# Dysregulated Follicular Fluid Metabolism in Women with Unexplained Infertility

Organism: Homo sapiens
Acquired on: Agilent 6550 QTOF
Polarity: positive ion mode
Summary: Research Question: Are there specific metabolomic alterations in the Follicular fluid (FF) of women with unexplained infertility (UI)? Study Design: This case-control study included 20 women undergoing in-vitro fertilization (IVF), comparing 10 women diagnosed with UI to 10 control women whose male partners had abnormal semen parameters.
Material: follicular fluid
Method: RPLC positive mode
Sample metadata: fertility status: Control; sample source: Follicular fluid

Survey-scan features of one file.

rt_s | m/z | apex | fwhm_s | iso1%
651 | 625.5093 | 3.4e3 | 15 | -
651 | 583.5006 | 3.3e3 | 18 | -
651 | 803.5925 | 3.3e3 | 15 | -
651 | 852.6656 | 2.9e3 | 15 | -
651 | 364.2559 | 2.6e3 | 15 | -
651 | 801.6387 | 2.4e3 | 15 | 68
651 | 523.4649 | 2.2e3 | 12 | -
651 | 896.6914 | 1.8e3 | 12 | -
651 | 361.2684 | 1.2e3 | 12 | -
651 | 940.7169 | 1.0e3 | 12 | -
655 | 700.5236 | 1.3e4 | 18 | -
655 | 565.5588 | 1.2e4 | 15 | -
655 | 718.5314 | 9.0e3 | 15 | -
655 | 805.6086 | 5.5e3 | 23 | -
655 | 854.5601 | 3.9e3 | 15 | 61
655 | 609.5150 | 2.9e3 | 12 | -
655 | 337.2684 | 2.1e3 | 18 | -
655 | 610.6148 | 2.0e3 | 12 | -
655 | 635.5334 | 9.9e2 | 18 | -
655 | 836.6723 | 8.3e2 | 13 | -
658 | 828.5417 | 6.2e3 | 29 | 54
658 | 611.5331 | 1.6e3 | 20 | -
658 | 617.5047 | 1.4e3 | 18 | -
658 | 614.5616 | 8.7e2 | 20 | -
661 | 767.5667 | 1.5e4 | 41 | -
661 | 776.5596 | 1.0e4 | 35 | -
661 | 551.4959 | 3.9e3 | 14 | 36
661 | 299.2323 | 2.6e3 | 20 | -
661 | 339.2840 | 1.7e3 | 18 | -
661 | 281.2233 | 1.2e3 | 20 | -
661 | 651.5261 | 1.1e3 | 20 | -
661 | 637.5501 | 8.2e2 | 14 | -
661 | 619.5194 | 8.1e2 | 14 | -
664 | 577.5099 | 4.0e3 | 27 | 43
669 | 596.5890 | 9.0e3 | 24 | 42
669 | 579.5255 | 2.8e3 | 22 | 40
669 | 341.2993 | 5.4e2 | 28 | -
675 | 647.4501 | 5.7e3 | 22 | 42
675 | 622.6052 | 2.2e3 | 19 | -
675 | 623.6073 | 1.6e3 | 19 | -
675 | 817.5829 | 7.5e2 | 42 | -
678 | 624.6190 | 2.1e3 | 18 | 43
678 | 904.5787 | 4.3e2 | 25 | -
683 | 627.5263 | 5.4e3 | 60 | 44
683 | 863.5533 | 4.9e2 | 25 | -
687 | 887.5532 | 1.4e3 | 49 | 70
689 | 550.6210 | 7.1e2 | 16 | -
696 | 695.6941 | 3.2e2 | 13 | -
700 | 723.7245 | 2.1e3 | 19 | -
700 | 909.5343 | 3.9e2 | 21 | -
704 | 751.7545 | 3.6e3 | 20 | -
704 | 536.4299 | 1.8e3 | 20 | 35
704 | 629.5393 | 1.5e3 | 55 | -
704 | 737.5684 | 8.3e2 | 29 | -
704 | 767.7498 | 7.9e2 | 22 | -
708 | 745.6055 | 1.6e4 | 25 | -
708 | 367.3305 | 8.2e3 | 18 | 26
708 | 720.5801 | 8.1e3 | 25 | 41
708 | 820.7281 | 7.0e3 | 18 | 52
708 | 718.5686 | 5.6e3 | 32 | 47
708 | 862.6225 | 3.6e3 | 38 | 47
708 | 779.7856 | 3.3e3 | 18 | 63
708 | 749.5821 | 2.6e3 | 22 | 36
708 | 794.7123 | 2.1e3 | 14 | 52
708 | 756.5774 | 2.1e3 | 29 | -
708 | 647.5663 | 1.5e3 | 22 | -
708 | 859.5922 | 1.1e3 | 59 | -
708 | 664.5917 | 1.0e3 | 15 | -
708 | 547.4637 | 1.0e3 | 15 | -
708 | 910.8456 | 9.7e2 | 22 | -
708 | 779.5914 | 8.3e2 | 44 | -
712 | 771.6183 | 1.7e4 | 20 | -
712 | 855.7307 | 1.2e4 | 14 | -
712 | 822.7437 | 1.0e4 | 17 | 42
712 | 666.6092 | 9.9e3 | 17 | 48
712 | 870.7431 | 7.6e3 | 14 | 67
712 | 864.6385 | 7.0e3 | 31 | 48
712 | 671.5653 | 7.0e3 | 17 | 47
712 | 690.6093 | 6.8e3 | 17 | 50
712 | 860.7601 | 6.1e3 | 17 | 55
712 | 776.6064 | 5.4e3 | 33 | 42
712 | 846.6265 | 4.7e3 | 34 | 62
712 | 920.7581 | 4.6e3 | 17 | 76
712 | 599.4954 | 4.6e3 | 17 | 55
712 | 824.7568 | 4.3e3 | 17 | 43
712 | 695.5648 | 4.3e3 | 17 | 50
712 | 856.6326 | 4.1e3 | 37 | 43
712 | 549.4799 | 4.0e3 | 17 | -
712 | 742.6397 | 3.9e3 | 26 | 60
712 | 819.6013 | 3.4e3 | 62 | -
712 | 692.6224 | 2.9e3 | 17 | 44
712 | 704.6222 | 2.8e3 | 14 | 56
712 | 845.7303 | 2.6e3 | 18 | -
712 | 946.7735 | 2.6e3 | 14 | 75
712 | 807.8163 | 2.5e3 | 14 | -
712 | 161.1296 | 2.3e3 | 17 | -
712 | 894.7410 | 2.3e3 | 17 | 71
712 | 673.5811 | 2.1e3 | 17 | 45
712 | 714.6090 | 1.9e3 | 17 | 63
712 | 837.7624 | 1.8e3 | 16 | -
712 | 523.4647 | 1.8e3 | 18 | -
712 | 243.2067 | 1.7e3 | 14 | -
712 | 795.7804 | 1.6e3 | 31 | -
712 | 573.4791 | 1.6e3 | 14 | -
712 | 649.5824 | 1.6e3 | 14 | 49
712 | 912.8601 | 1.3e3 | 20 | 73
712 | 894.8485 | 1.3e3 | 20 | 65
712 | 147.1144 | 1.2e3 | 17 | -
712 | 257.2225 | 1.2e3 | 14 | -
712 | 844.6108 | 1.2e3 | 61 | 55
712 | 869.7343 | 9.2e2 | 14 | -
712 | 754.5720 | 7.1e2 | 46 | -
715 | 694.6404 | 1.7e4 | 20 | 48
715 | 950.8048 | 1.5e4 | 16 | 57
715 | 890.8045 | 1.4e4 | 23 | 52
715 | 601.5108 | 1.4e4 | 17 | 44
715 | 575.4956 | 1.3e4 | 17 | 44
715 | 807.6223 | 1.3e4 | 43 | -
715 | 922.7736 | 1.2e4 | 17 | 61
715 | 886.7748 | 1.1e4 | 17 | 57
715 | 881.7427 | 1.1e4 | 14 | 50
715 | 857.7467 | 9.5e3 | 20 | 70
715 | 603.5260 | 9.4e3 | 20 | 38
715 | 862.7744 | 9.3e3 | 17 | 47
715 | 948.7890 | 7.8e3 | 20 | 61
715 | 914.8048 | 7.8e3 | 23 | 59
715 | 864.7892 | 6.2e3 | 16 | 56
715 | 551.4957 | 5.5e3 | 17 | 45
715 | 781.6062 | 5.4e3 | 119 | -
715 | 912.7898 | 4.9e3 | 16 | 69
715 | 974.8041 | 2.9e3 | 23 | 57
715 | 910.7730 | 2.9e3 | 14 | 53
715 | 908.7462 | 2.7e3 | 16 | 72
715 | 898.6554 | 2.6e3 | 36 | 64
715 | 680.6250 | 2.6e3 | 20 | 59
715 | 938.8039 | 2.1e3 | 23 | -
715 | 605.5407 | 2.0e3 | 42 | 46
715 | 940.8189 | 2.0e3 | 18 | 58
715 | 972.7897 | 1.8e3 | 16 | 69
715 | 936.7897 | 1.8e3 | 14 | -
715 | 914.8715 | 1.1e3 | 17 | -
715 | 175.1450 | 1.1e3 | 14 | -
715 | 115.0524 | 8.9e2 | 23 | -
715 | 632.6246 | 8.5e2 | 20 | -
715 | 336.1101 | 7.7e2 | 26 | -
718 | 833.6414 | 1.7e4 | 59 | -
718 | 952.8196 | 1.4e4 | 23 | 58
718 | 916.8202 | 8.6e3 | 23 | 63
718 | 954.8344 | 8.4e3 | 18 | 54
718 | 866.6531 | 5.5e3 | 36 | 53
718 | 818.6429 | 3.4e3 | 12 | -
718 | 976.8191 | 2.4e3 | 23 | 66
718 | 594.5787 | 1.2e3 | 23 | -
718 | 823.8114 | 1.0e3 | 29 | -
718 | 890.6523 | 9.8e2 | 17 | -
718 | 623.6084 | 9.1e2 | 28 | -
722 | 900.6727 | 1.3e4 | 33 | 63
722 | 821.6354 | 1.1e4 | 66 | -
722 | 892.6720 | 2.3e3 | 28 | 67
722 | 978.8336 | 1.9e3 | 18 | -
722 | 942.8306 | 1.6e3 | 28 | 66
722 | 958.8646 | 1.3e3 | 18 | -
722 | 124.9979 | 8.8e2 | 30 | -
722 | 108.0551 | 6.9e2 | 26 | -
724 | 842.6520 | 5.4e3 | 53 | 53
724 | 868.6678 | 3.5e3 | 53 | 51
724 | 924.6718 | 6.9e2 | 18 | -
731 | 918.6837 | 1.1e3 | 25 | -
733 | 894.6840 | 3.1e3 | 64 | 63
733 | 928.7027 | 2.1e3 | 50 | 71
733 | 185.0702 | 2.1e3 | 50 | -
733 | 426.3136 | 1.7e3 | 61 | -
733 | 920.6973 | 1.1e3 | 36 | -
733 | 926.6860 | 9.1e2 | 21 | -
736 | 844.6690 | 3.3e3 | 41 | -
736 | 361.2678 | 1.3e3 | 17 | -
740 | 906.7181 | 1.6e4 | 60 | 49
740 | 308.2902 | 1.7e3 | 61 | -
740 | 424.3377 | 1.0e3 | 29 | -
743 | 896.6960 | 2.3e3 | 57 | 52
748 | 856.7037 | 1.7e4 | 67 | -
748 | 870.6832 | 5.2e3 | 70 | 55
748 | 930.7182 | 2.4e3 | 54 | 58
748 | 820.1421 | 1.6e3 | 33 | -
748 | 933.7365 | 8.8e2 | 21 | -
751 | 821.1433 | 1.3e3 | 30 | -
751 | 833.1502 | 1.3e3 | 32 | -
751 | 792.6812 | 1.3e3 | 42 | -
751 | 690.5535 | 9.0e2 | 54 | -
753 | 882.7159 | 7.9e3 | 67 | 45
753 | 849.6655 | 7.5e3 | 59 | -
753 | 922.7116 | 1.5e3 | 41 | -
753 | 827.1518 | 1.3e3 | 38 | -
757 | 857.7074 | 8.1e3 | 70 | -
757 | 863.6820 | 1.5e3 | 48 | -
760 | 834.1551 | 1.9e3 | 44 | -
760 | 887.5950 | 1.9e3 | 52 | -
760 | 932.7335 | 1.6e3 | 48 | -
763 | 843.7176 | 1.1e4 | 65 | 52
763 | 872.6961 | 2.7e3 | 68 | 54
